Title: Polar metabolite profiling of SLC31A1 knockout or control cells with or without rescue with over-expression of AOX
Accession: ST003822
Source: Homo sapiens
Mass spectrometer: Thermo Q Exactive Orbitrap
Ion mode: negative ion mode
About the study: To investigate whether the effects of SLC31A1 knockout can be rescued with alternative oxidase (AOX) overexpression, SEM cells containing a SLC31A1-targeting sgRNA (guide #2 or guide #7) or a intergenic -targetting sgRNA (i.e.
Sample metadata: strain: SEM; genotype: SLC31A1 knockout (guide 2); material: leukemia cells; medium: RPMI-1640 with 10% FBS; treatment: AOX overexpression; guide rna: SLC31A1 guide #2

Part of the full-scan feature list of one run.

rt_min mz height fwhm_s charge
13.38 437.058 2.0e5 19 1
13.38 663.117 6.9e4 9 -
13.40 433.063 2.1e5 62 1
13.40 286.021 8.8e4 12 -
13.40 227.020 2.4e5 28 -
13.46 273.062 6.9e4 15 -
13.48 479.069 2.5e5 89 -
13.48 213.982 2.7e5 34 -
13.50 424.056 9.9e4 17 -
13.53 273.026 2.3e5 19 -
13.55 331.032 3.8e5 80 -
13.56 445.063 1.2e5 36 -
13.56 563.091 7.6e4 35 -
13.61 153.113 7.0e4 22 -
13.63 359.026 7.7e4 20 1
13.66 259.010 2.2e5 14 1
13.69 393.032 1.3e5 18 1
13.71 285.026 2.0e5 19 1
13.71 370.043 8.3e4 19 -
13.74 395.048 9.1e4 19 1
13.79 271.010 1.7e5 18 1
13.82 135.945 1.3e5 299 -
13.89 541.068 1.3e5 17 1
13.89 359.063 1.1e5 24 -
13.92 170.010 7.7e4 171 -
13.95 275.041 9.5e5 12 1
14.05 254.982 1.5e5 15 -
14.05 369.199 6.9e4 15 -
14.07 178.060 1.1e5 28 -
14.07 235.079 7.6e4 28 -
14.10 131.083 5.7e5 22 1
14.10 214.000 2.2e5 70 -
14.15 183.113 8.0e5 23 -
14.18 195.087 2.3e5 26 -
14.18 138.094 1.6e5 22 -
14.18 205.095 8.2e4 25 -
14.25 116.929 2.6e5 78 -
14.31 194.906 2.4e5 113 -
14.46 507.064 1.3e5 33 -
14.49 373.042 1.3e5 12 -
14.57 254.982 1.0e5 14 -
14.62 128.036 7.5e5 6 -
14.64 257.982 7.5e4 5 -
14.69 198.955 1.3e5 271 -
14.69 322.981 7.6e4 16 -
14.69 138.002 7.0e4 45 -
14.72 412.956 3.4e5 20 -
14.72 213.982 3.4e5 22 -
14.75 89.024 7.0e5 6 -
14.75 257.982 7.6e4 7 -
14.77 111.009 6.8e5 102 -
14.77 444.948 1.2e5 19 1
14.80 80.965 6.0e5 19 -
14.80 238.892 6.9e4 17 -
14.82 128.036 8.1e5 26 -
14.82 275.041 1.8e5 15 -
14.82 417.069 1.5e5 95 -
14.92 289.057 7.3e4 11 -
14.93 377.037 7.0e4 17 1
14.97 503.049 1.1e5 13 -
14.97 379.053 7.4e4 11 1
14.98 89.025 6.7e5 19 -
15.05 382.966 8.3e4 25 -
15.10 228.999 1.1e5 12 -
15.13 141.002 1.5e5 17 -
15.13 335.008 8.0e4 20 -
15.16 128.036 7.6e5 33 -
15.16 479.069 1.2e5 37 1
15.37 89.025 6.1e5 8 1
15.42 258.921 1.8e5 219 -
15.45 89.025 6.1e5 6 -
15.49 363.978 9.2e4 18 -
15.50 91.022 4.1e5 8 -
15.50 231.975 7.4e4 14 -
15.55 89.025 5.8e5 5 -
15.60 166.055 1.2e5 373 -
15.63 89.025 6.2e5 14 -
15.73 128.036 7.7e5 34 -
15.73 80.965 5.7e5 12 -
15.76 381.989 7.8e4 17 -
15.88 135.030 1.4e6 123 -
15.88 121.030 3.9e5 34 -
15.88 298.914 8.3e4 180 -
15.91 80.965 5.5e5 8 -
15.91 117.019 4.0e5 19 -
15.94 406.903 1.3e5 183 -
15.96 91.022 4.4e5 12 -
16.01 533.059 6.8e4 18 1
16.07 121.030 3.7e5 8 -
16.07 173.958 7.3e4 194 -
16.12 91.022 3.9e5 9 -
16.20 172.958 7.0e5 219 -
16.22 328.926 2.2e5 148 -
16.30 117.019 4.0e5 30 -
16.30 121.030 3.6e5 11 -
16.32 127.004 4.1e5 8 -
16.38 232.925 1.3e5 142 -
16.38 357.011 9.2e4 14 1
16.40 121.030 3.8e5 8 -
16.43 80.965 5.3e5 11 -
